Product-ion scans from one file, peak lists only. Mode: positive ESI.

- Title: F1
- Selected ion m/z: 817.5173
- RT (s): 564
692.1890 (11%)
632.5687 (100%)
578.5204 (97%)
468.2391 (8%)
291.9785 (8%)
246.7969 (8%)
190.7869 (9%)

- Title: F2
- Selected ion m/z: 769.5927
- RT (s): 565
628.5363 (100%)
627.5291 (6%)
342.3071 (22%)
341.3038 (23%)
203.1786 (5%)
184.0729 (19%)

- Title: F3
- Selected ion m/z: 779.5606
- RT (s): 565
731.4042 (7%)
679.7619 (8%)
594.5526 (100%)
593.5482 (15%)
578.4021 (7%)
509.1505 (6%)
400.4113 (7%)
395.1636 (7%)
249.0890 (6%)
229.9384 (6%)
184.0731 (18%)

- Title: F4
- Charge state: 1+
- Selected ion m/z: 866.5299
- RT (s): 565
856.3843 (8%)
798.5059 (6%)
675.7000 (8%)
627.5331 (100%)
529.6579 (6%)
341.3052 (20%)
109.8530 (5%)
103.9185 (5%)
67.9833 (4%)

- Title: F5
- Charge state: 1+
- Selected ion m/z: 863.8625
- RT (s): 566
863.8592 (64%)
577.5620 (77%)
492.6611 (33%)
341.3512 (100%)
184.0730 (43%)

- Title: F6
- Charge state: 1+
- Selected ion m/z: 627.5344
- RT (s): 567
482.3990 (100%)
461.4009 (93%)
451.8917 (90%)
127.0441 (83%)
122.0140 (87%)
91.0548 (80%)
89.9924 (74%)

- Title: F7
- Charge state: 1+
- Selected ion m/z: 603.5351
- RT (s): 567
516.3704 (100%)
491.5040 (87%)
310.9672 (88%)
198.0990 (96%)

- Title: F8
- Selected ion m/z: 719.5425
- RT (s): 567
578.5203 (6%)
185.0762 (14%)
184.0727 (100%)

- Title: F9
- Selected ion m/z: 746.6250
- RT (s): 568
605.5397 (100%)
604.5361 (11%)
603.5294 (8%)
185.0766 (9%)
184.0727 (90%)

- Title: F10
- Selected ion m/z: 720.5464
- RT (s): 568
186.0771 (9%)
185.0763 (22%)
184.0728 (100%)

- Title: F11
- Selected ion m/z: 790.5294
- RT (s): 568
790.5223 (10%)
747.4903 (7%)
649.5139 (19%)
605.5487 (100%)
341.3029 (5%)
184.0728 (13%)
164.0078 (17%)
120.9660 (5%)

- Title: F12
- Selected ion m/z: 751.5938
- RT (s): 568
751.5836 (8%)
353.3194 (7%)
186.0775 (29%)
185.0763 (37%)
184.0728 (100%)
178.0229 (6%)
99.0184 (5%)
63.8901 (5%)

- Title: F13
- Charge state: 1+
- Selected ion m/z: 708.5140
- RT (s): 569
663.4481 (100%)
607.3875 (94%)
551.3257 (54%)
286.2416 (27%)
188.9235 (27%)

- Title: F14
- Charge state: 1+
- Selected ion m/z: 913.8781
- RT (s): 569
882.6808 (69%)
862.4999 (67%)
779.5918 (61%)
627.5746 (86%)
341.3513 (100%)
169.0381 (55%)
92.8802 (53%)

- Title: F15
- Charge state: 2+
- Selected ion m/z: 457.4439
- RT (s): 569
480.8864 (20%)
457.4417 (69%)
421.3936 (21%)
360.2898 (26%)
341.3505 (100%)
314.2934 (56%)
268.2988 (22%)
232.7375 (18%)
201.1931 (18%)
136.4326 (17%)
77.2170 (18%)
72.9725 (17%)
69.4819 (16%)
64.3878 (16%)

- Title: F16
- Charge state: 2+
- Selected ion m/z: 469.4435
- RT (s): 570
521.2716 (11%)
469.4414 (36%)
342.3539 (19%)
341.3513 (100%)
326.2917 (35%)
268.2992 (35%)
142.2775 (10%)
135.1168 (14%)
131.6333 (9%)
128.9785 (9%)
93.8733 (9%)
91.2946 (16%)
85.0317 (9%)
79.3977 (9%)
78.1990 (9%)
75.8639 (9%)
75.2411 (9%)
73.7652 (9%)

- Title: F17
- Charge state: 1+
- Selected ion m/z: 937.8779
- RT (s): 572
699.6545 (53%)
668.0959 (59%)
660.5833 (66%)
658.5772 (100%)
651.5745 (78%)
553.0148 (42%)
489.7201 (50%)
341.3506 (99%)
226.8025 (42%)
154.1652 (45%)

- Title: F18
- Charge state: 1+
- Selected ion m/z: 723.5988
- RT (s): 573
723.5944 (12%)
607.3849 (5%)
187.0800 (4%)
186.0773 (30%)
185.0764 (36%)
184.0728 (100%)

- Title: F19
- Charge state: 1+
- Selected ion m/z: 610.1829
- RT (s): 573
431.9783 (18%)
401.1528 (15%)
355.0669 (100%)
110.0060 (17%)
87.8718 (15%)

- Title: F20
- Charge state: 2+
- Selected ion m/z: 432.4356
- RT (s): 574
479.3805 (8%)
472.8351 (8%)
432.4345 (100%)
423.4307 (7%)
341.3528 (13%)
310.2733 (12%)
268.2986 (17%)
193.7509 (7%)
147.0016 (6%)
131.0349 (6%)
118.0080 (6%)
116.4047 (6%)
111.5137 (6%)
84.7560 (6%)
69.4111 (5%)
60.9037 (5%)

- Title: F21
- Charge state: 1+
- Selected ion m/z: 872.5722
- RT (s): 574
774.5894 (14%)
250.8734 (7%)
184.0729 (100%)
124.1255 (6%)
67.9296 (7%)

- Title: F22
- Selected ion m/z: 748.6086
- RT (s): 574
186.0769 (4%)
185.0764 (9%)
184.0728 (100%)

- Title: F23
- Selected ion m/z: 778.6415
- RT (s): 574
720.5835 (16%)
593.5435 (5%)
387.2786 (9%)
386.2725 (8%)
186.0779 (9%)
185.0759 (9%)
184.0728 (100%)

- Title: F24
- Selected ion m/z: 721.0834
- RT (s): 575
185.0763 (7%)
184.0728 (100%)

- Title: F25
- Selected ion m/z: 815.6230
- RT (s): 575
815.6277 (8%)
205.9328 (6%)
186.0772 (21%)
185.0760 (30%)
184.0728 (100%)
175.8638 (6%)

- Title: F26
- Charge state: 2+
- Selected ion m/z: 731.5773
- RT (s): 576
743.5685 (13%)
742.5692 (43%)
721.5900 (5%)
720.5872 (25%)
684.5072 (6%)
683.4974 (31%)
537.5245 (6%)
184.0727 (100%)

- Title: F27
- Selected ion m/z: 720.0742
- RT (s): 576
184.0728 (100%)

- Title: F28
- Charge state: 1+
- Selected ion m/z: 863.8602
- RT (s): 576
577.5645 (55%)
359.0569 (26%)
341.3513 (100%)
251.8181 (28%)
244.0685 (24%)
184.0733 (41%)
171.2096 (23%)
82.9243 (21%)
81.0296 (21%)

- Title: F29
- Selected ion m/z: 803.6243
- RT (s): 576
803.6230 (10%)
738.4616 (6%)
438.7859 (6%)
317.0740 (7%)
186.0774 (23%)
185.0766 (33%)
184.0727 (100%)

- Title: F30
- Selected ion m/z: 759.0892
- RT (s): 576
751.1860 (6%)
538.3386 (5%)
444.3905 (6%)
388.1698 (5%)
384.2008 (5%)
185.0765 (8%)
184.0725 (100%)
146.9821 (7%)
125.8979 (5%)
122.0185 (5%)
86.0964 (5%)
79.9384 (4%)

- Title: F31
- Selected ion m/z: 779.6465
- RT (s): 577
721.5807 (32%)
388.2827 (18%)
387.2779 (31%)
386.2753 (37%)
184.0729 (100%)

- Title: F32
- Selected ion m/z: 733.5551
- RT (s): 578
592.5362 (100%)
591.5293 (10%)
185.0761 (8%)
184.0725 (74%)
56.0623 (7%)

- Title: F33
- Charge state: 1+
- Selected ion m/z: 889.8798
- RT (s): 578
648.8034 (53%)
389.0701 (47%)
355.0584 (46%)
341.3524 (100%)
315.9463 (48%)
251.2260 (45%)
186.2123 (44%)
101.9314 (34%)

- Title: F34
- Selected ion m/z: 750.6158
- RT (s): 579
496.7219 (5%)
312.8469 (5%)
187.0809 (5%)
186.0772 (46%)
185.0764 (37%)
184.0728 (100%)
179.8391 (4%)
115.9654 (5%)

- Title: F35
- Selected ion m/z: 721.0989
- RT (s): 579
185.0762 (10%)
184.0727 (100%)

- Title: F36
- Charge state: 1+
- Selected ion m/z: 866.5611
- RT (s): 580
768.5771 (100%)
709.5064 (59%)
607.4861 (33%)
295.8288 (26%)
96.0008 (21%)

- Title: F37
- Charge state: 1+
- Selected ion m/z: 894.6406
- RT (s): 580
617.5881 (100%)
558.5096 (22%)
546.9934 (20%)
522.7300 (17%)
363.8275 (18%)
325.0275 (21%)
277.8188 (20%)
196.7849 (17%)

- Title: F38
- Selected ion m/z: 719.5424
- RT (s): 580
578.5174 (7%)
185.0760 (14%)
184.0727 (100%)

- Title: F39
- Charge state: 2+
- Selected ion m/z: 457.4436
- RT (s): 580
457.4439 (61%)
360.2879 (15%)
341.3512 (100%)
314.3257 (10%)
314.2927 (16%)
268.2997 (19%)
153.5438 (9%)
147.2396 (10%)
144.6105 (9%)
106.9274 (8%)
96.1124 (8%)
83.0851 (7%)
81.4650 (8%)
75.0841 (8%)

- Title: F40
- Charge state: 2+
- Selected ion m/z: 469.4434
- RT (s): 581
671.2664 (36%)
386.8891 (38%)
341.3500 (100%)
268.2988 (38%)
227.6632 (30%)
166.9826 (28%)
139.2666 (32%)
71.3923 (23%)
67.3209 (27%)
66.3441 (28%)

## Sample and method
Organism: Homo sapiens
Mass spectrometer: Thermo Q Exactive Orbitrap
Preparation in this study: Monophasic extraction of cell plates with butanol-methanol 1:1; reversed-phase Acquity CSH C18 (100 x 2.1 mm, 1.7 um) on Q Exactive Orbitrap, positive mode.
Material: prostate cancer cells
Extract: butanol-methanol 1:1
Genotype: THEM6 overexpression
Strain: CWR22res
Run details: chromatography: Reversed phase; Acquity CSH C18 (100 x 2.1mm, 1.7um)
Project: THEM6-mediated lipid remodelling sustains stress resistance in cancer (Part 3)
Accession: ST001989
